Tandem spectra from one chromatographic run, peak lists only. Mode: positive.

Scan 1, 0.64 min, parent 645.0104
mz 229.0446 intens 38
mz 232.0547 intens 40
mz 253.0698 intens 35
mz 277.0926 intens 41
mz 310.0180 intens 44
mz 345.0196 intens 40
mz 382.9334 intens 29
mz 392.9539 intens 40
mz 399.9921 intens 29
mz 420.1186 intens 33
mz 481.0647 intens 35
mz 495.0716 intens 29
mz 528.7846 intens 44
mz 532.9027 intens 25
mz 541.7568 intens 25
mz 558.0021 intens 30
mz 582.9260 intens 46
mz 641.5105 intens 100
mz 645.0121 intens 100

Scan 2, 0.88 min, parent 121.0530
mz 89.0675 intens 49
mz 98.9904 intens 49
mz 103.0537 intens 100

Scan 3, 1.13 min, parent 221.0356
mz 84.9576 intens 41
mz 91.0588 intens 72
mz 103.0745 intens 52
mz 118.9434 intens 33
mz 119.0201 intens 38
mz 119.0727 intens 49
mz 139.0036 intens 28
mz 142.0806 intens 34
mz 163.0388 intens 48
mz 166.0882 intens 34
mz 176.1047 intens 87
mz 184.0919 intens 62
mz 202.1113 intens 100
mz 203.0186 intens 26
mz 214.9298 intens 39

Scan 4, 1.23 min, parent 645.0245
mz 161.9762 intens 37
mz 298.8546 intens 21
mz 344.1896 intens 38
mz 372.9512 intens 36
mz 377.7964 intens 32
mz 423.9878 intens 20
mz 428.4142 intens 23
mz 438.0440 intens 34
mz 476.9214 intens 23
mz 510.9555 intens 29
mz 544.2451 intens 18
mz 550.2560 intens 23
mz 568.9402 intens 26
mz 569.4324 intens 24
mz 643.2408 intens 32
mz 645.0226 intens 100

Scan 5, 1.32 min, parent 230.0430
mz 115.0783 intens 17
mz 125.0056 intens 26
mz 126.9805 intens 20
mz 138.9800 intens 26
mz 169.0820 intens 19
mz 178.0895 intens 18
mz 183.1429 intens 14
mz 195.9148 intens 14
mz 201.0012 intens 22
mz 204.9732 intens 19
mz 206.9704 intens 14
mz 209.0346 intens 19
mz 230.0402 intens 100

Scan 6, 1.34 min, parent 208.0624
mz 103.0780 intens 10
mz 105.0686 intens 5
mz 106.9913 intens 5
mz 134.0577 intens 4
mz 135.0794 intens 4
mz 136.0708 intens 5
mz 144.0443 intens 12
mz 146.0237 intens 5
mz 149.0447 intens 7
mz 161.0639 intens 5
mz 162.0546 intens 100
mz 175.1205 intens 5
mz 190.0521 intens 16
mz 192.8479 intens 5
mz 205.0373 intens 9
mz 208.0593 intens 6

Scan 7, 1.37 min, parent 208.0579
mz 83.0884 intens 6
mz 103.0367 intens 3
mz 143.0290 intens 4
mz 144.0430 intens 8
mz 148.0371 intens 5
mz 162.0555 intens 100
mz 163.0631 intens 14
mz 163.0904 intens 3
mz 190.0508 intens 24
mz 208.0577 intens 7

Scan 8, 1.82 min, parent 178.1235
mz 84.9592 intens 5
mz 118.9980 intens 4
mz 119.0442 intens 11
mz 160.0584 intens 7
mz 167.0259 intens 5
mz 178.1245 intens 100

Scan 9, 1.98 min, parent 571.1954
mz 172.1352 intens 3
mz 195.0627 intens 3
mz 297.0916 intens 100
mz 298.0936 intens 15
mz 299.0953 intens 3
mz 380.1799 intens 4
mz 397.1823 intens 7
mz 399.1283 intens 3
mz 403.1911 intens 5
mz 571.1947 intens 47

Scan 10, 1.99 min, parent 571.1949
mz 172.1331 intens 4
mz 193.0429 intens 2
mz 229.1048 intens 4
mz 297.0911 intens 100
mz 298.0974 intens 15
mz 299.0981 intens 2
mz 305.1584 intens 2
mz 379.1700 intens 2
mz 397.1773 intens 5
mz 399.1255 intens 2
mz 571.1962 intens 36

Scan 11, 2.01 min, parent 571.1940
mz 159.0318 intens 3
mz 172.1349 intens 9
mz 229.1058 intens 6
mz 238.0759 intens 2
mz 297.0919 intens 100
mz 298.0967 intens 18
mz 299.0994 intens 4
mz 305.1572 intens 4
mz 343.2288 intens 2
mz 399.1285 intens 15
mz 401.0809 intens 2
mz 403.1874 intens 7
mz 421.1984 intens 3
mz 558.9011 intens 2
mz 565.5576 intens 2
mz 568.2980 intens 2
mz 571.1971 intens 42

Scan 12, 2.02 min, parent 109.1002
mz 93.0703 intens 6
mz 96.0075 intens 12
mz 107.0852 intens 5
mz 109.1002 intens 100

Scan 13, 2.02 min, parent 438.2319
mz 137.0979 intens 11
mz 154.1218 intens 24
mz 172.1350 intens 100
mz 173.1350 intens 12
mz 188.0518 intens 3
mz 200.1017 intens 4
mz 211.0970 intens 5
mz 246.1096 intens 5
mz 248.1371 intens 4
mz 249.0649 intens 6
mz 257.0529 intens 4
mz 296.0745 intens 3
mz 307.0278 intens 5
mz 323.8377 intens 4
mz 331.1758 intens 3
mz 354.1314 intens 4
mz 364.2762 intens 4
mz 379.0070 intens 5
mz 381.9594 intens 6
mz 392.1833 intens 4
mz 394.2157 intens 4
mz 397.0336 intens 4
mz 403.1786 intens 3
mz 405.1421 intens 5
mz 415.1114 intens 4
mz 416.0648 intens 10
mz 422.1077 intens 4
mz 438.2279 intens 3

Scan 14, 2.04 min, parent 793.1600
mz 119.0878 intens 6
mz 137.0948 intens 3
mz 138.1011 intens 2
mz 154.1220 intens 14
mz 155.1232 intens 4
mz 172.1343 intens 100
mz 173.1379 intens 16
mz 174.1400 intens 6
mz 313.2854 intens 3
mz 334.9826 intens 4
mz 579.1032 intens 2
mz 592.2750 intens 2
mz 614.8726 intens 2
mz 622.0250 intens 3
mz 635.3185 intens 2
mz 685.9447 intens 3
mz 748.9501 intens 2

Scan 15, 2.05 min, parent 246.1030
mz 94.0436 intens 30
mz 125.0038 intens 35
mz 129.0886 intens 36
mz 133.0541 intens 38
mz 152.0578 intens 52
mz 154.0647 intens 54
mz 159.0701 intens 35
mz 162.0503 intens 38
mz 165.0267 intens 36
mz 165.1124 intens 32
mz 168.0841 intens 56
mz 171.0483 intens 48
mz 178.0411 intens 44
mz 182.1246 intens 33
mz 185.0453 intens 89
mz 187.0388 intens 56
mz 200.0943 intens 41
mz 201.0996 intens 43
mz 205.0104 intens 46
mz 209.1318 intens 32
mz 212.9553 intens 36
mz 215.0878 intens 36
mz 220.0555 intens 30
mz 224.0716 intens 51
mz 229.0643 intens 44
mz 232.0959 intens 41
mz 246.1023 intens 100

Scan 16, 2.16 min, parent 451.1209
mz 113.0709 intens 3
mz 119.0159 intens 4
mz 131.0869 intens 4
mz 147.1087 intens 4
mz 151.0319 intens 4
mz 185.0401 intens 3
mz 193.0395 intens 4
mz 199.0007 intens 3
mz 209.0677 intens 4
mz 218.0133 intens 4
mz 244.0578 intens 5
mz 247.0505 intens 3
mz 249.0975 intens 5
mz 256.0532 intens 3
mz 260.1059 intens 4
mz 262.0270 intens 4
mz 283.1051 intens 4
mz 284.1134 intens 3
mz 292.1273 intens 4
mz 318.9735 intens 5
mz 325.0521 intens 4
mz 331.1723 intens 14
mz 339.2259 intens 6
mz 345.0325 intens 3
mz 346.1161 intens 5
mz 347.9615 intens 4
mz 355.1636 intens 5
mz 358.8665 intens 4
mz 387.1482 intens 5
mz 399.9830 intens 3
mz 416.8212 intens 4
mz 423.0465 intens 3
mz 435.1927 intens 3
mz 449.0966 intens 3
mz 449.1618 intens 4
mz 451.1206 intens 100

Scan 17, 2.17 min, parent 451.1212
mz 125.0047 intens 2
mz 131.0950 intens 4
mz 133.0859 intens 2
mz 142.9335 intens 2
mz 151.0375 intens 2
mz 195.0585 intens 4
mz 197.0629 intens 2
mz 206.0897 intens 2
mz 221.0473 intens 3
mz 221.0788 intens 4
mz 223.0769 intens 2
mz 228.0536 intens 4
mz 261.1380 intens 2
mz 262.0729 intens 3
mz 280.0922 intens 3
mz 282.0468 intens 2
mz 286.0446 intens 3
mz 287.1484 intens 2
mz 300.1032 intens 2
mz 306.0394 intens 3
mz 316.1621 intens 2
mz 331.1719 intens 15
mz 344.0811 intens 3
mz 351.1541 intens 2
mz 358.1693 intens 3
mz 371.1724 intens 3
mz 384.9291 intens 3
mz 394.9032 intens 2
mz 405.0551 intens 2
mz 413.2624 intens 2
mz 429.0349 intens 3
mz 432.0958 intens 2
mz 433.1718 intens 3
mz 448.1218 intens 2
mz 451.1221 intens 100

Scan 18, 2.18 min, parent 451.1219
mz 130.0852 intens 1
mz 140.0686 intens 1
mz 147.1160 intens 1
mz 151.0351 intens 2
mz 199.9652 intens 1
mz 216.0903 intens 1
mz 229.0609 intens 1
mz 230.0390 intens 1
mz 231.0028 intens 1
mz 239.0117 intens 1
mz 245.9931 intens 1
mz 264.0153 intens 1
mz 264.1109 intens 1
mz 265.1017 intens 1
mz 271.0952 intens 1
mz 282.0219 intens 1
mz 287.1501 intens 1
mz 287.9806 intens 1
mz 297.0915 intens 1
mz 299.0822 intens 1
mz 309.1176 intens 1
mz 324.0595 intens 1
mz 331.1739 intens 11
mz 332.1730 intens 1
mz 349.6706 intens 1
mz 363.0639 intens 1
mz 368.9869 intens 1
mz 369.0982 intens 1
mz 373.1354 intens 1
mz 385.1301 intens 2
mz 418.0594 intens 2
mz 434.0866 intens 1
mz 448.3241 intens 1
mz 448.9939 intens 1
mz 449.3268 intens 1
mz 451.1212 intens 100

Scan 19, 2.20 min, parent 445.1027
mz 89.0596 intens 7
mz 163.0277 intens 10
mz 164.0281 intens 8
mz 164.9209 intens 7
mz 191.1436 intens 10
mz 199.1170 intens 8
mz 205.0355 intens 6
mz 207.0507 intens 13
mz 207.0798 intens 8
mz 218.0474 intens 6
mz 225.0616 intens 7
mz 229.0458 intens 9
mz 233.0461 intens 7
mz 233.0695 intens 19
mz 236.0233 intens 10
mz 263.1330 intens 7
mz 265.0745 intens 8
mz 277.0955 intens 6
mz 278.0974 intens 12
mz 295.1047 intens 13
mz 300.1362 intens 10
mz 310.0118 intens 7
mz 321.1144 intens 15
mz 349.1816 intens 19
mz 350.1901 intens 7
mz 365.1501 intens 59
mz 366.1505 intens 10
mz 379.1793 intens 8
mz 382.0808 intens 7
mz 387.2482 intens 8
mz 403.1050 intens 7
mz 407.1581 intens 6
mz 424.1765 intens 6
mz 443.1602 intens 45
mz 443.3063 intens 9
mz 445.1032 intens 100

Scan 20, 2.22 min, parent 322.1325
mz 130.0606 intens 3
mz 138.0609 intens 7
mz 138.1288 intens 7
mz 154.0180 intens 7
mz 162.0038 intens 5
mz 192.0742 intens 3
mz 199.0279 intens 5
mz 199.0547 intens 4
mz 233.0618 intens 5
mz 251.0802 intens 13
mz 261.1328 intens 13
mz 262.1323 intens 21
mz 277.0706 intens 6
mz 278.1022 intens 5
mz 279.8829 intens 4
mz 284.1238 intens 4
mz 307.1170 intens 4
mz 319.1394 intens 13
mz 320.1397 intens 100
mz 322.1359 intens 24

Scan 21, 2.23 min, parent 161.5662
mz 100.0286 intens 10
mz 100.9888 intens 15
mz 113.0451 intens 14
mz 117.0270 intens 11
mz 118.9996 intens 7
mz 121.1033 intens 5
mz 126.0429 intens 43
mz 135.0481 intens 10
mz 136.0511 intens 13
mz 139.0531 intens 100
mz 139.9812 intens 6
mz 140.0536 intens 11
mz 141.0506 intens 11
mz 143.0702 intens 9
mz 145.0182 intens 12
mz 148.0580 intens 61
mz 151.0400 intens 10

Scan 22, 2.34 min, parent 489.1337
mz 114.0637 intens 4
mz 145.0190 intens 16
mz 158.9297 intens 5
mz 163.0241 intens 5
mz 168.0617 intens 5
mz 207.0536 intens 4
mz 223.0569 intens 4
mz 233.0652 intens 7
mz 251.0779 intens 33
mz 259.0852 intens 5
mz 259.1167 intens 4
mz 269.1180 intens 5
mz 277.0982 intens 16
mz 283.0589 intens 5
mz 303.1191 intens 9
mz 304.1062 intens 4
mz 313.0338 intens 5
mz 314.0811 intens 8
mz 325.1375 intens 4
mz 327.2177 intens 6
mz 334.7826 intens 7
mz 351.0263 intens 6
mz 355.2202 intens 4
mz 365.1447 intens 9
mz 388.4004 intens 5
mz 393.2075 intens 67
mz 394.2086 intens 19
mz 399.8305 intens 4
mz 409.1766 intens 35
mz 410.1806 intens 9
mz 412.1707 intens 5
mz 423.2256 intens 5
mz 486.2125 intens 5
mz 487.1489 intens 8
mz 487.1888 intens 16
mz 489.1293 intens 100

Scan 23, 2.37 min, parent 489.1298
mz 116.0722 intens 6
mz 123.0809 intens 5
mz 138.0936 intens 5
mz 145.0176 intens 11
mz 160.0607 intens 5
mz 163.0266 intens 10
mz 182.0627 intens 6
mz 189.0452 intens 7
mz 189.1157 intens 6
mz 201.1083 intens 6
mz 207.0539 intens 18
mz 209.0502 intens 6
mz 212.0234 intens 6
mz 215.0535 intens 7
mz 233.0684 intens 17
mz 243.0897 intens 5
mz 251.0772 intens 18
mz 263.1097 intens 7
mz 277.0911 intens 8
mz 283.1789 intens 5
mz 300.0058 intens 6
mz 343.0179 intens 7
mz 365.1561 intens 19
mz 384.0381 intens 5
mz 393.2108 intens 44
mz 405.1280 intens 6
mz 407.0300 intens 5
mz 409.1783 intens 38
mz 410.1811 intens 14
mz 439.0143 intens 6
mz 455.2016 intens 6
mz 457.1711 intens 6
mz 460.0035 intens 5
mz 471.3976 intens 7
mz 487.1748 intens 11
mz 489.1326 intens 100

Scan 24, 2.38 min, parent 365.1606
mz 80.9521 intens 2
mz 139.0927 intens 2
mz 162.9207 intens 3
mz 175.9871 intens 3
mz 189.0438 intens 2
mz 193.1422 intens 2
mz 208.0786 intens 2
mz 228.9205 intens 4
mz 231.0854 intens 5
mz 249.1286 intens 4
mz 251.0693 intens 7
mz 253.8590 intens 3
mz 255.1822 intens 3
mz 285.1031 intens 4
mz 317.0193 intens 3
mz 319.1353 intens 7
mz 334.9093 intens 2
mz 337.0860 intens 2
mz 345.1772 intens 3
mz 346.1803 intens 2
mz 347.0983 intens 2
mz 357.2136 intens 4
mz 362.9857 intens 2
mz 363.0842 intens 2
mz 363.1638 intens 100
mz 363.2474 intens 5
mz 365.1571 intens 70

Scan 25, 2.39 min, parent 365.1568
mz 89.0606 intens 1
mz 127.0387 intens 1
mz 148.0764 intens 1
mz 155.1284 intens 1
mz 166.1226 intens 1
mz 167.0894 intens 1
mz 167.1258 intens 1
mz 182.0828 intens 1
mz 183.0783 intens 1
mz 221.0320 intens 1
mz 225.0635 intens 1
mz 225.1329 intens 1
mz 231.0838 intens 1
mz 242.0154 intens 1
mz 247.0738 intens 1
mz 249.0413 intens 1
mz 277.0996 intens 2
mz 281.0421 intens 1
mz 297.9691 intens 1
mz 302.1380 intens 1
mz 305.1562 intens 1
mz 306.0964 intens 1
mz 314.2037 intens 1
mz 317.0809 intens 1
mz 318.9955 intens 1
mz 319.1246 intens 1
mz 321.1229 intens 1
mz 324.1025 intens 1
mz 326.7577 intens 1
mz 345.1461 intens 1
mz 363.1629 intens 27
mz 365.1567 intens 100

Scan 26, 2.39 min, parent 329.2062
mz 89.0593 intens 88
mz 90.0625 intens 5
mz 107.0703 intens 3
mz 131.0688 intens 2
mz 133.0855 intens 98
mz 134.0888 intens 8
mz 177.1115 intens 44
mz 178.1144 intens 4
mz 195.1226 intens 3
mz 221.1383 intens 9
mz 222.1412 intens 2
mz 239.1495 intens 8
mz 283.1732 intens 10
mz 327.2013 intens 100
mz 329.2053 intens 4

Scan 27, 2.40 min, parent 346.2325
mz 89.0595 intens 44
mz 90.0630 intens 2
mz 133.0857 intens 48
mz 134.0888 intens 4
mz 177.1121 intens 20
mz 178.1153 intens 3
mz 183.0785 intens 3
mz 221.1393 intens 3
mz 239.1480 intens 4
mz 283.1756 intens 3
mz 327.2015 intens 100
mz 328.2041 intens 29
mz 329.2060 intens 6
mz 344.2274 intens 5

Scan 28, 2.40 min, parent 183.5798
mz 97.9734 intens 5
mz 100.9902 intens 4
mz 101.9972 intens 6
mz 113.9634 intens 5
mz 115.9771 intens 5
mz 119.9582 intens 5
mz 125.0248 intens 4
mz 125.9687 intens 6
mz 126.0431 intens 23
mz 135.0476 intens 10
mz 138.0280 intens 7
mz 139.0530 intens 43
mz 145.0173 intens 17
mz 148.0581 intens 28
mz 149.0553 intens 4
mz 159.0306 intens 5
mz 159.9710 intens 13
mz 160.9712 intens 5
mz 161.0154 intens 4
mz 161.0656 intens 100
mz 162.0076 intens 4
mz 162.0678 intens 4
mz 163.0294 intens 22
mz 176.1733 intens 4
mz 177.9880 intens 5
mz 181.0411 intens 25

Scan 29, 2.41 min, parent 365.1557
mz 305.1562 intens 6
mz 363.1627 intens 100
mz 365.1572 intens 71

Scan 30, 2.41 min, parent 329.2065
mz 89.0593 intens 100
mz 90.0629 intens 6
mz 107.0706 intens 4
mz 133.0856 intens 97
mz 134.0889 intens 9
mz 177.1112 intens 40
mz 178.1148 intens 5
mz 195.1228 intens 4
mz 221.1372 intens 7
mz 239.1491 intens 6
mz 283.1745 intens 8
mz 327.2011 intens 96
mz 329.2094 intens 4

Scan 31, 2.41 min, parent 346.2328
mz 89.0593 intens 39
mz 90.0627 intens 3
mz 133.0855 intens 40
mz 134.0878 intens 3
mz 177.1120 intens 18
mz 178.1143 intens 3
mz 183.0781 intens 5
mz 221.1391 intens 4
mz 239.1483 intens 3
mz 283.1755 intens 4
mz 327.2010 intens 100
mz 328.2039 intens 31
mz 329.2052 intens 5
mz 344.2267 intens 6

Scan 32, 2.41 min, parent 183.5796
mz 97.9669 intens 3
mz 100.9962 intens 3
mz 113.9619 intens 5
mz 116.9646 intens 3
mz 118.9945 intens 3
mz 124.9907 intens 5
mz 125.0586 intens 2
mz 126.0431 intens 11
mz 131.9743 intens 3
mz 135.0473 intens 5
mz 137.0147 intens 2
mz 139.0506 intens 33
mz 139.1125 intens 4
mz 141.0427 intens 3
mz 143.0017 intens 3
mz 145.0188 intens 8
mz 148.0578 intens 11
mz 152.1320 intens 3
mz 157.0155 intens 3
mz 159.9681 intens 2
mz 161.0644 intens 100
mz 162.0607 intens 3
mz 163.0273 intens 16
mz 164.0303 intens 3
mz 171.8592 intens 2
mz 177.9767 intens 3
mz 181.0378 intens 10
mz 181.8286 intens 3
mz 182.0340 intens 3

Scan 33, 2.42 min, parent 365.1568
mz 305.1578 intens 11
mz 363.1624 intens 100
mz 365.1602 intens 13

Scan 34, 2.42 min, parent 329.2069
mz 87.0438 intens 4
mz 89.0593 intens 87
mz 90.0624 intens 6
mz 133.0855 intens 100
mz 134.0887 intens 10
mz 151.0944 intens 2
mz 177.1114 intens 33
mz 178.1156 intens 6
mz 195.1203 intens 2
mz 221.1371 intens 7
mz 239.1502 intens 8
mz 283.1746 intens 8
mz 327.2007 intens 91
mz 329.2047 intens 4

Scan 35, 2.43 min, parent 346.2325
mz 89.0593 intens 40
mz 133.0856 intens 42
mz 134.0890 intens 4
mz 177.1119 intens 18
mz 221.1383 intens 3
mz 239.1493 intens 4
mz 283.1764 intens 3
mz 327.2008 intens 100
mz 328.2050 intens 27
mz 329.2032 intens 3
mz 344.2287 intens 6

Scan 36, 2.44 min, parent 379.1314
mz 97.0664 intens 2
mz 163.0280 intens 2
mz 173.9857 intens 2
mz 195.0308 intens 4
mz 195.1210 intens 3
mz 210.0601 intens 3
mz 219.0294 intens 2
mz 233.0697 intens 2
mz 261.1299 intens 3
mz 277.1001 intens 5
mz 295.1032 intens 2
mz 319.1362 intens 9
mz 321.1241 intens 2
mz 377.1408 intens 100
mz 379.1315 intens 47

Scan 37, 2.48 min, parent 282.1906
mz 89.0593 intens 41
mz 90.0618 intens 6
mz 107.0831 intens 5
mz 133.0874 intens 32
mz 134.0883 intens 4
mz 177.1135 intens 14
mz 179.0140 intens 4
mz 182.0983 intens 5
mz 200.1723 intens 7
mz 201.0775 intens 8
mz 203.0603 intens 4
mz 206.0905 intens 7
mz 209.1912 intens 10
mz 221.1414 intens 8
mz 228.0536 intens 5
mz 237.0119 intens 8
mz 239.1423 intens 7
mz 253.0356 intens 4
mz 265.1613 intens 14
mz 279.1139 intens 5
mz 282.1928 intens 100

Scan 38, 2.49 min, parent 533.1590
mz 207.0529 intens 4
mz 251.0820 intens 8
mz 277.0955 intens 3
mz 303.1171 intens 2
mz 409.1759 intens 3
mz 437.2356 intens 100
mz 438.2404 intens 15
mz 439.2393 intens 2
mz 453.2040 intens 7
mz 454.1979 intens 2
mz 533.1544 intens 29

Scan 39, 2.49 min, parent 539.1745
mz 140.0676 intens 2
mz 142.9388 intens 1
mz 144.1173 intens 1
mz 189.0491 intens 1
mz 198.9884 intens 1
mz 199.0287 intens 1
mz 199.0882 intens 1
mz 206.9429 intens 1
mz 214.0272 intens 1
mz 218.0761 intens 1
mz 237.0654 intens 1
mz 258.1498 intens 1
mz 283.1088 intens 1
mz 291.9448 intens 1
mz 305.9542 intens 1
mz 327.1380 intens 1
mz 354.1652 intens 1
mz 355.1261 intens 1
mz 388.9991 intens 1
mz 401.1682 intens 1
mz 419.2295 intens 7
mz 420.2290 intens 1
mz 421.2170 intens 1
mz 437.2365 intens 4
mz 439.2446 intens 3
mz 440.2429 intens 1
mz 459.2215 intens 1
mz 460.2265 intens 1
mz 468.0451 intens 1
mz 481.7726 intens 1
mz 485.5794 intens 1
mz 499.2961 intens 1
mz 523.2514 intens 1
mz 527.6840 intens 1
mz 537.1460 intens 2
mz 539.1749 intens 100

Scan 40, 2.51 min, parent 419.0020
mz 81.0344 intens 6
mz 85.0293 intens 4
mz 91.0599 intens 4
mz 119.0060 intens 4
mz 127.0392 intens 5
mz 137.0729 intens 4
mz 145.0059 intens 4
mz 163.0175 intens 16
mz 165.0099 intens 4
mz 176.0386 intens 5
mz 189.0044 intens 4
mz 198.9903 intens 8
mz 200.9940 intens 7
mz 202.9839 intens 6
mz 218.0132 intens 8
mz 219.0145 intens 7
mz 221.0200 intens 11
mz 223.0109 intens 6
mz 226.1053 intens 4
mz 227.2033 intens 4
mz 235.9752 intens 6
mz 236.9840 intens 4
mz 237.0265 intens 6
mz 238.9855 intens 16
mz 240.9836 intens 4
mz 273.0312 intens 4
mz 274.9618 intens 4
mz 277.1271 intens 6
mz 290.9945 intens 4
mz 308.9979 intens 10
mz 310.9991 intens 4
mz 318.0014 intens 5
mz 318.9719 intens 5
mz 319.0232 intens 9
mz 337.2242 intens 4
mz 419.0063 intens 100

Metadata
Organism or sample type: Homo sapiens
Mass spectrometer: maXis impact HD
Study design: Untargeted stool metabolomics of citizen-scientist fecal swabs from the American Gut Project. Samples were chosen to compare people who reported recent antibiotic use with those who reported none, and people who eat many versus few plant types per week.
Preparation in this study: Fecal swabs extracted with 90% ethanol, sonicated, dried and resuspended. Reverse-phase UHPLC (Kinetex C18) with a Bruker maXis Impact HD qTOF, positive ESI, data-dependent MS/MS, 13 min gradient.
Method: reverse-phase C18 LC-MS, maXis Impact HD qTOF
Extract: 90% ethanol-water
Material: stool (fecal swab)
Data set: American Gut Phase 1 - Metabolomics
Keywords: human, stool, fecal, metabolome
MassIVE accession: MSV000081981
